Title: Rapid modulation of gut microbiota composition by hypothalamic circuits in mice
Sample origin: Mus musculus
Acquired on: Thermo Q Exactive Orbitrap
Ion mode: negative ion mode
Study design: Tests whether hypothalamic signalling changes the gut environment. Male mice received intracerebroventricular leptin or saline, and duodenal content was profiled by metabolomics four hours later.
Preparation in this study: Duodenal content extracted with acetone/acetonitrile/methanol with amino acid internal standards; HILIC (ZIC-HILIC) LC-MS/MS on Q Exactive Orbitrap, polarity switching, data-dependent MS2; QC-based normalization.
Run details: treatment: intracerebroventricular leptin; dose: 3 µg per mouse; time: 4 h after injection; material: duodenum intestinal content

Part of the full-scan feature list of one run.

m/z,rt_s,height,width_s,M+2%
514.284,668,2.0e5,13,-
145.052,668,1.6e5,26,-
130.931,668,1.6e5,16,-
119.036,668,1.5e5,13,-
190.019,668,1.5e5,19,-
558.289,668,1.4e5,10,-
98.950,668,1.4e5,26,-
83.026,668,1.3e5,22,-
233.930,668,1.2e5,19,-
169.052,668,1.2e5,19,-
99.010,668,1.1e5,19,-
72.993,668,1.1e5,10,-
402.199,668,1.0e5,22,-
133.009,668,1.0e5,13,-
144.993,668,9.9e4,29,-
177.041,668,9.6e4,13,-
217.120,668,9.0e4,42,-
133.056,668,7.2e4,22,-
112.025,668,7.2e4,32,-
131.072,668,7.0e4,32,-
72.009,671,6.3e5,13,-
237.088,671,5.7e5,9,-
196.029,671,5.1e5,9,-
320.092,671,2.6e5,10,-
155.000,671,2.1e5,13,-
433.194,671,1.9e5,13,-
215.140,671,1.8e5,9,-
164.057,671,1.6e5,9,-
174.100,671,1.5e5,45,-
84.010,671,1.4e5,16,-
686.144,671,1.3e5,22,-
103.041,671,1.1e5,58,-
186.935,671,1.1e5,16,-
390.870,671,9.8e4,19,-
249.942,671,8.5e4,22,-
372.189,671,8.2e4,26,-
137.026,671,7.0e4,29,-
103.005,671,6.9e4,26,-
73.030,671,6.8e4,29,-
159.067,671,6.1e4,38,-
122.026,671,5.8e4,29,-
302.047,674,2.5e5,19,-
312.095,674,1.0e5,234,-
144.068,674,9.0e4,51,-
117.057,674,4.5e4,26,-
283.113,677,5.8e5,13,-
166.040,677,4.1e5,13,-
214.024,677,2.3e5,13,-
92.011,677,1.1e5,58,-
279.233,677,6.4e4,131,-
78.958,677,4.1e4,13,-
210.078,677,3.9e4,22,-
173.094,680,2.9e5,19,-
452.302,680,5.1e4,99,-
289.015,680,4.9e4,13,-
173.083,680,4.4e4,22,-
222.027,680,3.4e4,19,-
201.125,683,4.4e5,35,-
156.992,683,4.1e5,13,-
68.996,683,3.8e5,38,-
201.008,683,2.8e5,19,-
178.974,683,2.8e5,35,-
361.173,683,2.6e5,13,-
273.020,683,1.8e5,38,-
229.156,683,1.7e5,29,-
182.997,683,1.3e5,61,-
230.115,683,1.3e5,13,-
83.026,683,1.2e5,16,-
142.052,683,1.0e5,38,-
453.286,683,9.2e4,25,-
139.052,683,7.8e4,38,-
145.063,683,6.5e4,32,-
162.983,683,5.1e4,22,-
210.070,683,4.3e4,26,-
176.001,687,6.4e5,10,-
86.000,687,3.5e5,19,-
110.010,687,3.2e5,10,-
63.962,687,2.7e5,10,-
64.970,687,1.9e5,10,-
134.866,687,1.8e5,16,-
137.037,687,6.1e4,128,-
399.275,690,1.0e5,93,-
243.987,693,5.7e4,16,-
186.039,696,2.5e5,16,-
84.991,696,2.0e5,26,-
104.955,696,1.9e5,22,-
91.991,696,1.2e5,32,-
414.043,699,6.7e5,16,-
860.851,699,5.2e5,10,-
102.958,699,5.0e5,26,-
690.881,699,4.8e5,10,-
486.014,699,4.2e5,10,-
758.870,699,3.7e5,10,-
91.028,699,3.6e5,58,-
482.030,699,3.6e5,16,-
454.927,699,3.0e5,13,-
127.003,699,2.6e5,19,-
157.013,699,2.6e5,26,-
398.951,699,2.1e5,13,-
238.932,699,1.8e5,19,-
466.938,699,1.8e5,10,-
590.902,699,1.3e5,13,-
170.945,699,1.2e5,16,-
374.906,699,1.1e5,19,-
246.960,699,7.8e4,29,-
222.984,699,6.3e4,26,-
308.916,699,4.5e4,13,-
112.980,703,2.7e5,19,-
112.995,703,2.1e5,19,-
327.233,703,3.7e4,93,-
258.915,703,3.6e4,22,-
136.036,706,9.7e4,38,-
265.950,706,8.6e4,19,-
94.012,706,6.3e4,179,-
391.016,709,3.4e5,10,-
113.019,709,3.2e5,22,-
112.954,709,1.5e5,19,-
201.002,709,6.9e4,38,-
333.938,709,4.9e4,23,-
158.058,712,3.3e5,93,-
199.970,712,2.0e5,10,-
113.050,715,4.7e4,32,-
74.025,719,4.0e5,19,-
90.981,719,4.0e5,61,-
91.016,719,1.4e5,32,-
137.037,719,5.8e4,87,-
114.057,719,4.8e4,61,-
120.014,719,4.2e4,26,-
182.924,719,2.5e4,29,-
189.089,722,6.4e5,10,-
113.037,722,5.3e5,10,-
216.024,722,3.9e5,10,-
226.039,722,3.5e5,16,-
86.000,722,3.2e5,23,-
193.036,722,2.3e5,36,-
114.021,722,1.9e5,16,-
240.010,722,1.7e5,13,-
162.078,722,3.6e4,32,-
233.014,725,3.5e5,10,-
131.036,725,2.7e5,16,-
71.014,725,2.4e5,23,-
299.005,725,1.9e5,10,-
238.994,725,1.1e5,23,-
113.026,725,8.7e4,23,-
119.036,725,5.6e4,52,-
84.010,725,4.1e4,84,-
155.000,725,4.0e4,19,-
235.926,725,3.8e4,32,-
144.046,725,3.6e4,39,-
137.042,728,6.3e5,16,-
200.018,728,3.5e5,19,-
212.042,728,3.1e5,13,-
185.023,728,2.1e5,13,-
222.000,728,2.1e5,23,-
505.226,728,1.9e5,16,-
113.056,728,1.4e5,97,-
217.008,728,1.3e5,26,-
239.078,728,5.0e4,29,-
158.083,728,4.5e4,81,-
110.026,728,3.4e4,26,-
230.040,728,3.4e4,19,-
78.959,728,3.1e4,23,-
164.029,728,2.5e4,36,-
347.157,732,1.5e5,19,-
289.987,732,1.0e5,23,-
361.173,732,9.2e4,13,-
140.037,732,5.1e4,132,-
88.005,732,5.1e4,238,-
125.001,732,4.6e4,36,-
306.981,732,3.9e4,29,-
191.995,732,2.3e4,42,-
154.015,732,2.3e4,32,-
205.029,732,2.1e4,16,-
142.983,735,1.6e5,36,-
182.997,735,1.3e5,87,-
96.010,735,7.1e4,87,-
219.963,735,4.3e4,36,-
194.083,735,3.0e4,81,-
213.911,735,2.4e4,16,-
140.987,738,5.1e5,91,-
174.003,738,1.2e5,32,-
418.195,738,1.1e5,10,-
197.964,738,1.0e5,26,-
229.006,738,7.0e4,39,-
126.906,738,6.0e4,49,-
262.989,738,4.9e4,19,-
155.047,738,4.1e4,32,-
187.009,738,3.9e4,29,-
220.962,738,3.4e4,48,-
218.964,741,4.3e5,29,-
202.084,741,3.0e5,16,-
317.147,741,2.3e5,19,-
347.040,741,1.7e5,13,-
83.026,741,1.5e5,42,-
229.004,741,8.8e4,45,-
229.012,741,8.1e4,19,-
286.951,741,6.1e4,68,-
258.915,741,5.8e4,23,-
405.251,741,5.2e4,13,-
185.013,741,4.7e4,26,-
265.950,741,3.6e4,13,-
82.947,741,3.2e4,26,-
141.987,741,3.2e4,71,-
208.974,741,2.9e4,23,-
238.932,741,2.8e4,19,-
189.997,741,2.4e4,23,-
172.959,745,3.1e5,29,-
128.961,745,2.4e5,97,-
316.948,745,1.4e5,26,-
210.932,745,8.8e4,23,-
232.925,745,6.9e4,26,-
236.954,745,6.0e4,20,-
452.302,745,5.4e4,261,-
174.957,745,4.8e4,32,-
98.026,745,4.7e4,55,-
82.955,745,4.4e4,81,-
211.914,745,4.1e4,19,-
104.955,745,4.0e4,23,-
121.945,745,4.0e4,19,-
177.041,745,4.0e4,129,-
148.971,745,3.3e4,19,-
326.903,745,3.3e4,19,-
286.912,745,3.3e4,16,-
235.954,748,4.8e5,23,-
230.034,748,4.6e5,13,-
68.996,748,4.1e5,52,-
90.981,748,2.8e5,36,-
208.935,748,2.3e5,20,-
203.068,748,1.3e5,20,-
188.982,748,9.6e4,20,-
238.068,748,9.4e4,10,-
119.948,748,8.5e4,23,-
313.931,748,6.0e4,20,-
237.950,748,5.7e4,23,-
159.067,748,4.5e4,71,-
514.283,748,4.4e4,45,-
296.941,748,4.0e4,23,-
300.049,751,2.0e5,16,-
526.214,751,1.8e5,13,-
404.179,751,1.6e5,10,-
135.972,751,9.5e4,84,-
173.058,751,5.4e4,42,-
121.005,751,4.2e4,42,-
116.908,751,3.7e4,61,-
304.115,754,3.5e4,42,-
229.013,754,2.8e4,35,-
165.042,758,8.1e4,81,-
118.006,758,4.4e4,45,-
303.131,761,9.0e4,19,-
273.020,764,3.3e5,22,-
246.110,764,2.8e5,19,-
78.958,764,2.0e5,10,-
152.997,764,6.1e4,29,-
139.005,764,3.8e4,52,-
312.929,764,3.2e4,22,-
451.267,767,3.5e5,13,-
350.024,767,1.3e5,16,-
299.026,767,1.2e5,16,-
388.013,767,9.3e4,16,-
514.263,767,9.1e4,13,-
147.031,767,5.1e4,81,-
246.988,767,3.5e4,58,-
232.094,770,3.7e5,13,-
274.104,770,1.6e5,10,-
242.052,770,1.3e5,10,-
182.981,770,1.1e5,106,-
133.010,770,1.0e5,35,-
228.982,770,7.7e4,26,-
183.005,770,5.7e4,77,-
243.018,770,5.5e4,13,-
137.026,770,5.0e4,78,-
102.021,770,4.7e4,48,-
113.050,770,4.2e4,32,-
124.016,770,4.1e4,78,-
295.089,770,3.7e4,23,-
118.017,770,2.7e4,16,-
115.005,773,3.8e5,94,-
133.020,773,1.1e5,39,-
226.997,773,6.3e4,39,-
156.006,773,3.2e4,68,-
208.974,773,2.3e4,26,-
175.073,777,5.2e5,13,-
134.866,777,2.8e5,36,-
232.932,777,2.0e5,52,-
229.937,777,1.1e5,45,-
174.948,777,6.6e4,26,-
333.142,777,5.7e4,26,-
233.930,777,5.4e4,58,-
267.953,777,5.4e4,36,-
186.935,777,4.0e4,45,-
216.099,780,5.9e5,13,-
142.976,780,2.3e5,36,-
301.130,780,2.0e5,13,-
72.993,780,7.1e4,42,-
249.922,780,4.2e4,26,-
666.163,780,2.3e4,16,-
68.996,783,4.0e5,26,-
131.047,783,3.8e5,13,-
159.966,783,9.7e4,26,-
196.055,783,5.3e4,84,-
259.022,783,4.4e4,23,-
254.926,783,3.5e4,23,-
180.932,783,2.6e4,20,-
164.958,786,4.9e5,32,-
91.028,786,3.6e5,55,-
187.943,786,2.0e5,52,-
276.120,786,1.6e5,29,-
233.078,786,1.5e5,13,-
130.958,786,1.1e5,32,-
194.947,786,9.8e4,26,-
133.010,786,9.5e4,58,-
437.252,786,9.1e4,20,-
216.929,786,8.6e4,26,-
96.961,786,7.6e4,26,-
102.958,786,7.4e4,29,-
317.147,786,6.3e4,26,-
316.948,786,4.6e4,23,-
194.925,786,4.5e4,32,-
284.916,786,4.5e4,26,-
217.008,786,4.4e4,23,-
84.944,786,3.7e4,71,-
299.919,786,2.9e4,29,-
248.922,790,2.2e5,32,-
181.948,790,1.2e5,26,-
254.015,790,1.2e5,32,-
159.973,790,8.6e4,68,-
203.937,790,7.5e4,55,-
249.942,790,7.2e4,32,-
210.932,790,6.3e4,29,-
317.110,790,6.0e4,13,-
258.915,790,5.4e4,29,-
178.974,790,3.5e4,26,-
235.954,793,4.9e5,32,-
129.977,793,3.5e5,32,-
175.026,793,2.7e5,36,-
217.992,793,1.7e5,32,-
202.084,793,1.5e5,13,-
232.944,793,1.4e5,26,-
136.864,793,1.2e5,36,-
66.010,793,1.2e5,97,-
157.977,793,1.2e5,36,-
116.930,793,8.4e4,36,-
197.964,793,7.4e4,29,-
63.993,793,5.6e4,29,-
118.905,793,4.5e4,36,-
221.903,793,4.2e4,26,-
196.895,793,4.0e4,20,-
107.995,793,3.8e4,23,-
155.000,793,3.1e4,13,-
390.870,793,3.0e4,52,-
189.859,793,3.0e4,29,-
173.094,793,2.7e4,48,-
132.869,796,4.8e5,39,-
91.029,796,2.3e5,13,-
188.069,796,1.9e5,13,-
248.960,796,1.2e5,29,-
169.052,796,1.0e5,87,-
119.948,796,1.0e5,23,-
371.267,796,9.4e4,45,-
154.929,796,7.8e4,26,-
157.013,796,7.6e4,32,-
134.001,796,5.5e4,100,-
144.925,796,5.0e4,55,-
322.045,796,3.2e4,16,-
182.923,796,3.0e4,32,-
158.992,796,3.0e4,26,-
180.901,796,2.8e4,26,-
267.146,799,6.7e5,13,-
135.020,799,1.5e5,87,-
133.021,803,1.1e5,51,-
113.026,803,4.0e4,33,-
91.027,806,3.7e5,23,-
370.089,806,3.5e5,22,-
319.091,806,2.4e5,22,-
91.013,806,1.4e5,71,-
354.073,806,1.4e5,26,-
255.010,806,1.0e5,19,-
168.044,806,6.0e4,16,-
362.051,806,5.7e4,32,-
312.929,806,4.5e4,71,-
273.020,809,5.1e5,19,-
816.308,809,3.3e5,13,-
292.072,809,2.6e5,19,-
75.527,809,2.4e5,13,-
78.958,809,1.4e5,26,-
333.059,809,1.2e5,13,-
294.069,809,9.9e4,13,-
447.094,809,9.6e4,13,-
78.958,809,9.2e4,26,-
259.004,809,7.7e4,13,-
303.085,809,5.7e4,29,-
386.033,812,2.4e5,16,-
317.010,812,2.0e5,22,-
386.062,812,3.9e4,16,-
276.971,812,3.0e4,22,-
310.932,815,6.8e4,32,-
91.097,815,3.2e4,19,-
161.058,819,5.8e5,13,-
91.028,819,3.6e5,32,-
262.104,819,1.5e5,13,-
